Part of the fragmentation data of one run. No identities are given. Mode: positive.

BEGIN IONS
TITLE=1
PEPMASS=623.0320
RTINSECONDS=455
125.9920 5
186.9545 5
204.9723 6
269.9358 10
289.9396 13
290.9220 8
291.9343 7
311.9451 5
331.9478 15
351.9590 14
373.9654 5
391.9725 5
393.9693 19
395.9794 6
413.9838 13
415.9162 4
415.9709 20
455.9890 23
457.9874 9
475.9945 13
477.9901 44
478.9871 9
539.8974 9
540.0109 100
541.0115 11
558.0204 28
559.0088 6
623.0273 100
END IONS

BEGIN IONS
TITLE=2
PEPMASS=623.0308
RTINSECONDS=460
125.9891 6
267.9352 5
269.9363 5
289.9407 9
290.9208 8
291.9354 5
311.0046 5
331.9520 11
351.9520 13
373.9684 7
391.9847 5
393.9655 20
395.9651 6
411.9796 5
413.9300 6
413.9687 16
415.9690 19
455.9812 26
457.9858 7
475.9904 19
476.9959 5
477.9872 36
478.9879 5
539.8961 7
540.0035 100
541.0055 15
558.0182 30
623.0302 87
END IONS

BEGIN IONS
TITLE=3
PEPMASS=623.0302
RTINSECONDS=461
204.9728 5
226.9617 5
269.9411 6
287.9509 5
289.9370 5
291.9392 8
329.9395 5
331.9491 13
333.9365 5
349.9574 5
351.9674 6
353.9600 7
373.9687 6
391.9685 6
393.9713 22
395.9679 5
396.9538 5
413.9766 9
415.9605 10
455.9784 17
457.9749 8
475.9992 19
477.9887 33
540.0061 100
541.0146 9
558.0188 44
559.0190 7
623.0312 85
END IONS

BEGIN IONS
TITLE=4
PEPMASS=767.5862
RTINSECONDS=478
95.0827 11
146.9852 12
163.1474 10
163.9891 8
177.0770 7
184.0708 37
185.0727 13
213.1638 8
215.1751 15
226.9549 6
233.1758 6
247.1717 8
261.1721 8
309.2577 29
337.2525 28
355.2584 71
356.2660 30
357.2224 14
357.2820 100
358.2802 26
359.2835 15
373.2651 10
587.4828 7
588.4934 8
729.5067 9
729.5495 12
730.4988 8
730.5391 9
END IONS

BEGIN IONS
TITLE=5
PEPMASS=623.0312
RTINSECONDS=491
267.9457 6
269.9449 7
289.9422 10
290.9248 7
291.9411 11
292.9305 7
309.9489 9
311.9480 7
329.9576 7
331.9482 13
332.9520 6
333.9546 9
351.9556 12
393.9730 24
395.9568 9
413.9725 19
415.9732 15
416.9539 8
455.9878 26
475.9638 11
475.9998 26
477.9884 44
478.9855 10
539.8543 7
540.0063 100
540.9966 13
558.0177 30
623.0350 85
END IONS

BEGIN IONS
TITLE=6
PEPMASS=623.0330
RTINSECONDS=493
245.9373 5
247.9285 5
269.9394 5
287.9462 6
289.9411 10
291.9425 7
311.9520 5
331.9612 9
333.9500 4
351.9415 5
353.9590 6
393.9706 19
411.9805 4
413.9697 16
415.9716 9
416.9656 4
455.9868 13
457.9848 5
475.9943 17
477.9889 27
478.9595 5
494.0088 5
539.9218 8
540.0030 100
540.9943 5
557.9440 6
558.0161 29
623.0344 71
END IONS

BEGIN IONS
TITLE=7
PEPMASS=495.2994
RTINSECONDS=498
140.0743 7
158.9659 10
184.0584 6
184.8893 25
360.3274 7
495.2956 100
END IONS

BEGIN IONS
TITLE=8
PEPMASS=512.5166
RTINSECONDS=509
123.0880 4
189.1565 3
242.8268 3
252.8642 3
510.4978 6
512.5165 100
END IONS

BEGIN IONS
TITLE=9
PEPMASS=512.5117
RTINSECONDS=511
174.9032 3
217.0964 4
252.8701 5
256.2508 7
427.3237 6
510.5146 5
512.5161 100
END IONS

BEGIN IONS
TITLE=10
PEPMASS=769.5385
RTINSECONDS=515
124.9976 12
146.9724 17
158.9659 26
164.0016 16
175.1282 9
184.0437 18
184.0726 100
198.9649 7
200.9521 20
216.9306 32
226.9516 59
294.9453 17
322.7021 8
325.1365 8
336.9202 13
348.3004 8
357.2744 9
362.9268 14
427.2859 7
430.8412 8
461.1916 13
472.2654 8
487.3713 8
488.8902 9
628.5333 12
END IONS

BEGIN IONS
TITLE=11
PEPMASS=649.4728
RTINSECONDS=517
128.0366 3
135.0070 3
158.9654 4
172.9235 3
174.9466 5
200.9509 8
226.9440 3
238.8573 5
244.9754 4
296.2832 3
308.8392 3
320.2098 4
324.2852 3
334.2338 5
407.2423 13
421.2637 15
422.2697 8
476.8544 3
508.5106 3
544.4227 4
562.4388 20
563.4370 9
631.4556 5
632.4580 3
646.6109 3
647.4972 4
647.5876 4
649.4722 100
END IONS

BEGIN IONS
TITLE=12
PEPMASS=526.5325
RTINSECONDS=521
95.0857 10
101.0684 5
184.8859 9
252.8772 13
253.8727 6
341.2456 6
524.5184 18
526.5320 100
END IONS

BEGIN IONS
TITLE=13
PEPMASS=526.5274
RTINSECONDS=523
107.0768 6
128.9427 6
181.1993 8
184.8880 18
184.9759 6
252.8773 14
255.0741 6
303.0101 6
433.1421 5
436.8002 6
458.1887 6
524.4078 10
524.5095 20
524.5576 8
526.5333 100
END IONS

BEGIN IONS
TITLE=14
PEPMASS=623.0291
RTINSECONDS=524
158.9666 11
216.9187 15
226.9523 13
269.9274 9
271.9477 6
274.9216 7
287.9537 7
290.9063 7
291.9387 8
331.9610 7
333.9478 9
334.9429 7
351.9577 10
393.9672 31
413.9766 19
415.9665 9
455.9918 23
457.9747 8
475.9908 18
477.9811 35
479.0059 11
540.0075 100
541.0052 15
558.0217 45
564.4837 8
602.0046 7
619.6128 12
623.0303 69
END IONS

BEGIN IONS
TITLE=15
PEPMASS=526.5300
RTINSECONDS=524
101.0822 4
184.8919 8
207.9275 5
217.0476 6
253.8781 5
386.6924 4
523.4196 5
524.4767 11
524.5190 14
526.5323 100
END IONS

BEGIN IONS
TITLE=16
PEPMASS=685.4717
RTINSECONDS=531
135.0013 5
158.9663 14
200.9443 6
216.9318 12
226.9445 11
241.0664 5
287.1914 20
352.8815 5
359.2155 5
381.1857 5
381.2535 11
395.2233 7
404.3488 5
413.2404 42
414.2459 7
427.2341 10
428.2603 5
430.3351 5
443.1704 5
443.2480 10
444.2558 5
469.3553 6
540.4390 9
541.4388 6
655.4591 100
656.4639 32
657.4662 8
685.4764 70
END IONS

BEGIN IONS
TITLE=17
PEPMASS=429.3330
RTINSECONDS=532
123.1072 5
137.0590 7
145.0775 6
149.0918 6
150.0975 10
151.0426 5
151.0728 5
158.9660 27
163.1146 21
165.0882 65
166.0732 5
166.0928 16
173.0799 7
173.1272 8
175.1080 10
177.0822 11
187.0980 6
189.0879 7
191.0946 18
191.1140 12
203.1055 6
205.1097 11
205.1242 13
206.1271 6
219.1502 5
226.9498 17
344.2923 5
429.3297 100
END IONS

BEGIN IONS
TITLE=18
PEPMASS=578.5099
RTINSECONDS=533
95.0842 3
157.0967 4
161.1344 4
181.0710 4
304.9774 4
321.2072 4
558.5034 4
575.4818 5
575.5274 4
576.4492 9
576.4921 14
576.5612 5
578.5027 100
END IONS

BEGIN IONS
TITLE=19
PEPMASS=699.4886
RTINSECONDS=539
120.0026 7
158.9632 10
200.9547 26
226.9054 7
226.9523 33
287.1939 26
341.2001 37
342.2073 10
369.2417 9
373.2142 6
373.2638 7
395.2487 8
427.2530 34
428.2625 13
429.3251 9
457.2686 8
554.3967 6
554.4571 13
578.5287 7
637.4855 8
669.3783 10
669.4708 78
670.4757 33
671.5000 9
696.5272 8
696.6293 8
697.5278 7
699.4910 100
END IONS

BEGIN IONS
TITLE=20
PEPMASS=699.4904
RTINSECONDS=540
158.9664 13
174.9574 5
200.9596 7
216.9135 6
226.9490 27
286.2156 10
287.1943 17
341.2058 34
342.2089 6
362.9193 5
395.2638 14
409.2514 5
427.2509 40
428.2649 7
457.2446 7
458.2599 6
554.4457 22
564.5065 8
615.5046 6
637.4722 6
669.3481 8
669.4164 13
669.4772 55
670.4866 30
671.4831 11
697.5289 7
697.6091 4
699.4918 100
END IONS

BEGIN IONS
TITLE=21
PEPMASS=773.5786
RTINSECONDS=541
128.9470 5
158.9703 13
184.0746 100
185.0637 5
200.9474 11
216.9263 8
218.9220 8
226.8855 6
226.9504 42
298.8014 4
300.8917 5
415.2861 14
416.2734 7
423.2618 4
532.4391 4
578.4841 11
578.5266 16
771.5417 4
771.6895 4
773.5692 77
END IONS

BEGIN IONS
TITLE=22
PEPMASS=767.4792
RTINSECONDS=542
158.9633 13
200.9547 11
216.9238 6
226.9523 52
233.0135 7
259.0263 6
289.0341 6
296.8964 5
336.9362 9
341.1931 7
362.9110 7
369.2585 6
373.2880 5
421.9243 6
427.2274 9
430.9184 12
457.2663 10
669.4622 25
669.4917 32
670.4904 12
699.3539 6
699.4902 100
700.4652 34
700.5006 29
701.4207 7
701.4872 12
721.4724 10
765.5885 6
END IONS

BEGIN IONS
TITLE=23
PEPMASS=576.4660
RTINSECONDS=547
135.0017 7
176.0649 7
200.9463 10
226.9453 7
311.1864 6
312.9832 5
333.2396 12
334.2144 12
334.2393 12
335.2508 5
443.2688 5
443.3466 17
444.3328 6
519.4458 7
559.4738 6
573.5307 5
573.5726 15
574.5009 5
574.5674 11
576.4604 100
END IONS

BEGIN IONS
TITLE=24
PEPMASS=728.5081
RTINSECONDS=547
135.0032 9
140.0682 5
158.9611 7
185.8935 5
200.9504 13
216.1056 4
216.9292 6
218.8833 5
226.9332 4
226.9545 6
264.2635 10
283.2810 4
320.8692 5
384.8099 4
590.5035 4
592.1827 5
592.3351 4
592.4073 12
592.5283 100
593.5312 37
594.5195 11
END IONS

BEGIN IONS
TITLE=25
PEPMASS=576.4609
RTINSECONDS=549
158.9692 5
177.1543 4
184.8901 4
226.9496 5
304.9841 3
333.2426 16
334.2290 10
348.2570 3
443.3062 3
443.3348 4
519.4160 5
573.4125 3
573.4740 3
573.5068 5
573.5881 9
574.4703 4
576.4626 100
END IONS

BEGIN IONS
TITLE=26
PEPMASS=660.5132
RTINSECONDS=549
200.9528 6
216.9078 4
226.9442 7
417.2374 5
592.5284 100
593.4235 5
593.5306 58
594.4827 4
594.5308 12
END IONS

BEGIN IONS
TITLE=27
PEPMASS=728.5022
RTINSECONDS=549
158.9648 6
216.9290 6
226.9513 14
252.8581 6
264.2689 9
592.4356 10
592.5236 100
593.5281 53
594.5433 8
686.3964 4
726.5751 5
END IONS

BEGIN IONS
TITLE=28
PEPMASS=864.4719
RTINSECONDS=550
158.9651 44
200.9492 5
216.9224 7
226.9513 100
227.9488 4
294.9424 9
592.3807 5
592.4398 4
592.5235 43
593.5332 15
594.4963 6
END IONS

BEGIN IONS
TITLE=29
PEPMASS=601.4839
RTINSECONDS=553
135.0003 8
158.9544 13
161.1346 6
190.9260 5
192.9231 9
200.9500 34
201.0146 5
201.9543 8
216.9258 4
226.9460 14
228.9597 5
317.1757 4
321.2340 19
326.9003 4
328.2223 4
356.2104 8
357.2150 5
357.2787 6
373.1931 6
373.2192 10
373.2722 30
374.2769 13
598.4423 6
598.5674 9
599.4525 13
599.5570 6
599.6079 7
601.4886 100
END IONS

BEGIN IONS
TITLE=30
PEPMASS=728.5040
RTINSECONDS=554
184.9597 5
192.9223 4
200.9463 6
206.8944 6
216.9240 17
218.9175 4
226.9520 10
270.9654 5
277.2154 12
278.1988 5
373.1750 4
373.2240 9
374.2369 6
419.2126 10
419.2478 23
420.2274 7
420.2708 6
526.4165 5
592.3002 5
592.4229 12
592.5277 100
593.4702 12
593.5275 36
661.4543 5
662.4688 12
685.4352 7
725.5842 5
726.5191 4
END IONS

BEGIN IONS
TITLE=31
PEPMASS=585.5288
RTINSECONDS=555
109.0986 4
128.9490 3
134.9946 7
158.9565 4
175.0352 5
184.8811 5
184.8932 6
200.9534 8
216.9314 3
226.9498 6
321.2381 3
453.0972 3
577.8337 3
583.4545 5
583.5537 4
585.5311 100
END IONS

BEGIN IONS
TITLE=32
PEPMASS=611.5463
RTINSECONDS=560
135.0041 6
158.9630 6
164.9153 4
174.9415 3
175.0378 3
176.0620 3
200.9503 35
216.9229 9
226.9583 5
270.9681 4
283.2249 4
283.2675 6
311.2988 3
336.9182 9
337.9340 2
370.2278 22
371.2247 4
372.2350 4
388.2412 2
415.3343 3
608.4212 3
608.4904 3
608.5601 4
609.3295 4
609.4670 4
609.5286 4
609.6057 3
611.5511 100
END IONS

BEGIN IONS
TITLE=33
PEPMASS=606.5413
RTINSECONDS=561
124.0881 4
200.9164 5
200.9526 34
216.9203 8
226.9549 6
241.0195 3
268.9647 5
282.2713 3
291.0402 3
327.2080 4
336.9340 4
486.4188 3
539.4006 4
547.3651 3
603.4976 6
603.5491 5
603.5945 5
604.4997 8
604.5468 9
606.5403 100
END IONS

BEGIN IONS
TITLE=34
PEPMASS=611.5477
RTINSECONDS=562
134.9969 7
144.0031 3
158.9636 5
185.1249 3
200.9490 48
202.9610 4
226.9508 6
266.2869 3
270.9791 4
283.2650 6
299.1662 3
337.2862 3
370.2282 22
371.1558 3
371.2409 4
372.2440 3
404.9115 4
577.3718 4
608.5396 3
608.6059 5
609.5073 3
611.5498 100
END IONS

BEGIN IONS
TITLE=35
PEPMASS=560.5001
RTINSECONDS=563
158.9185 5
158.9613 16
200.9522 8
218.8954 5
218.9211 5
226.9323 7
226.9524 8
242.8466 5
557.4509 7
557.5145 8
558.4648 11
558.5532 28
560.4962 100
END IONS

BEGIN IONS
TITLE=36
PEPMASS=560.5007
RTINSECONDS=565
109.1052 6
158.9033 6
158.9639 22
200.9574 11
216.9258 8
218.9158 6
226.9515 32
240.9922 6
275.2032 6
557.4613 7
557.5767 13
558.4365 9
558.5116 19
558.5574 37
560.4954 100
END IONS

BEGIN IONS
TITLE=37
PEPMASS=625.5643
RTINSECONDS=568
158.9326 5
158.9668 11
201.1158 3
216.9203 18
218.9187 11
223.0099 3
225.1833 4
226.9512 29
230.9061 5
270.9949 3
343.2237 3
455.9630 5
459.0082 3
477.9878 5
511.1134 3
540.0258 5
558.0176 3
559.0229 3
560.4484 5
560.4907 16
561.5129 4
622.0257 48
622.5228 6
623.0378 21
623.3854 6
623.5889 4
624.0085 3
625.5690 100
END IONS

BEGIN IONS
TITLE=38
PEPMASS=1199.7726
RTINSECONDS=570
219.1792 3
294.9021 2
294.9485 3
1197.7643 4
1199.7836 100
END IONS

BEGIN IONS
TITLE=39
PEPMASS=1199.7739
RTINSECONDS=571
219.1740 4
294.9412 4
410.8533 4
420.8717 4
430.8874 3
679.5217 3
692.8221 5
991.9653 3
1197.7697 8
1199.7668 100
END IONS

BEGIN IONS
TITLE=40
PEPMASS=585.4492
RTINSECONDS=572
135.0054 6
149.1397 5
158.9597 7
200.9484 20
226.9423 4
242.8031 4
268.2772 5
280.3026 4
284.2412 5
298.3068 11
302.2476 5
303.2307 8
566.5532 7
582.5854 6
583.4768 11
583.5374 8
585.4462 100
END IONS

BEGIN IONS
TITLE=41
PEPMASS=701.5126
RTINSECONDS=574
158.9591 17
226.9492 86
294.9372 7
327.2248 9
343.1974 7
343.2264 18
362.9070 7
419.2520 100
420.2535 28
421.2242 7
421.2521 10
500.3745 5
562.5146 10
563.5189 10
645.3073 6
645.3727 21
646.2903 4
646.3579 7
699.4964 9
701.5053 13
END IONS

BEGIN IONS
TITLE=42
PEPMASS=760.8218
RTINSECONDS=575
158.9659 18
184.0730 59
200.9453 9
211.1275 6
216.9222 55
218.9188 10
226.0358 5
226.8922 7
226.9511 100
280.2768 5
282.0787 5
286.9675 5
292.9149 5
294.9381 9
301.9719 5
352.8914 18
354.8983 5
362.9225 11
419.2535 13
420.2473 8
420.8730 9
421.2260 12
421.2632 5
643.4436 5
757.5236 9
758.5725 5
END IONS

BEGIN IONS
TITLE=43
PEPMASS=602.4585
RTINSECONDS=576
134.9958 12
158.9601 8
200.9515 16
226.9536 11
252.0860 7
270.9843 10
293.1176 6
299.3164 14
321.1008 11
321.1326 32
322.1542 8
323.1911 24
327.2226 8
333.1754 8
337.1616 6
348.1660 8
376.1792 7
377.1806 8
391.2240 8
404.2198 9
446.2683 7
447.2665 8
504.3333 9
531.3765 6
544.3755 11
600.5180 7
600.5549 7
602.4530 100
END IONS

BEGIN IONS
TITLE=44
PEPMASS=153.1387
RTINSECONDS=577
96.0798 11
97.0859 4
98.0830 5
111.0904 5
125.1118 7
153.1366 100
END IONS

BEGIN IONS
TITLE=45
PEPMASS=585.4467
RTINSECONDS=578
96.0819 4
135.0009 4
155.0987 4
157.0466 4
158.9613 7
175.0323 8
176.0681 10
190.9131 5
200.9556 6
216.9151 10
226.9490 18
244.9627 5
301.2047 13
303.2190 5
471.3460 5
511.3701 5
527.3902 5
529.3901 13
539.3696 5
566.5339 7
567.4990 5
583.4338 5
583.4733 6
583.5502 8
585.4391 100
END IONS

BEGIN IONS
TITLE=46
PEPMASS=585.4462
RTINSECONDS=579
135.0022 8
162.0734 2
200.9539 5
226.9460 5
244.9781 3
249.1518 2
257.1596 4
301.2128 3
512.3838 4
514.3823 3
529.3749 8
530.3726 4
583.5476 3
585.4470 100
END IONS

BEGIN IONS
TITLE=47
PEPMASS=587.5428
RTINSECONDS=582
107.9654 1
135.0033 3
158.9669 5
184.8884 1
188.0592 1
193.0771 1
200.9480 4
206.8901 1
216.9225 5
226.9435 4
244.9866 1
249.9079 2
270.9891 2
529.3847 2
584.5751 2
585.3449 5
585.3723 5
585.4465 13
585.5870 3
587.5433 100
END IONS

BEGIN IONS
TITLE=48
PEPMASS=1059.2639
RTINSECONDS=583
158.9650 22
218.9251 18
225.0429 13
226.0439 13
226.9501 100
239.0942 38
240.0979 17
270.9778 12
299.0394 19
300.0630 23
300.8947 13
336.8983 12
336.9249 20
344.8704 20
352.8896 12
355.0665 19
357.0640 20
358.0504 16
359.0298 23
378.9186 12
429.0835 13
430.8851 15
430.9347 16
503.1054 22
514.7975 12
581.4326 13
582.8010 12
582.8727 13
END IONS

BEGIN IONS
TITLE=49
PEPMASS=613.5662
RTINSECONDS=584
128.9569 1
131.0881 1
135.0037 4
158.9660 3
172.0324 1
177.0106 1
200.9510 1
204.0650 1
216.9186 7
218.9260 1
226.9507 8
248.0994 1
270.9751 2
283.2472 1
310.3005 1
331.2036 1
331.2457 2
333.3086 1
548.5099 1
575.3373 1
611.4200 1
611.4907 2
611.5392 2
613.5650 100
END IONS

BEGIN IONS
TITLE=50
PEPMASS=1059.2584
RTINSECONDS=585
146.9573 5
158.9591 5
200.9538 8
216.9230 8
225.0408 12
226.0492 8
226.9475 37
239.0955 11
240.0915 7
270.9584 5
270.9781 9
294.9364 8
299.0637 8
301.0737 8
310.9324 5
336.9197 7
352.8962 10
355.0741 8
357.0744 7
359.0066 9
362.9301 10
404.9053 5
430.0805 6
447.9091 7
456.8806 7
514.9071 6
582.9002 5
1059.2517 100
END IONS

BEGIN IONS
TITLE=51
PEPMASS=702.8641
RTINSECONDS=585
158.9632 27
216.9205 4
226.9496 100
362.9211 7
430.9184 5
576.5323 4
699.4785 10
700.4810 6
END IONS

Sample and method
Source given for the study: animalia
Mass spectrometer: maXis
Preparation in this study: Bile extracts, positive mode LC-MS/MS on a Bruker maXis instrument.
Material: bile
Method: positive mode LC-MS/MS, maXis
Dataset: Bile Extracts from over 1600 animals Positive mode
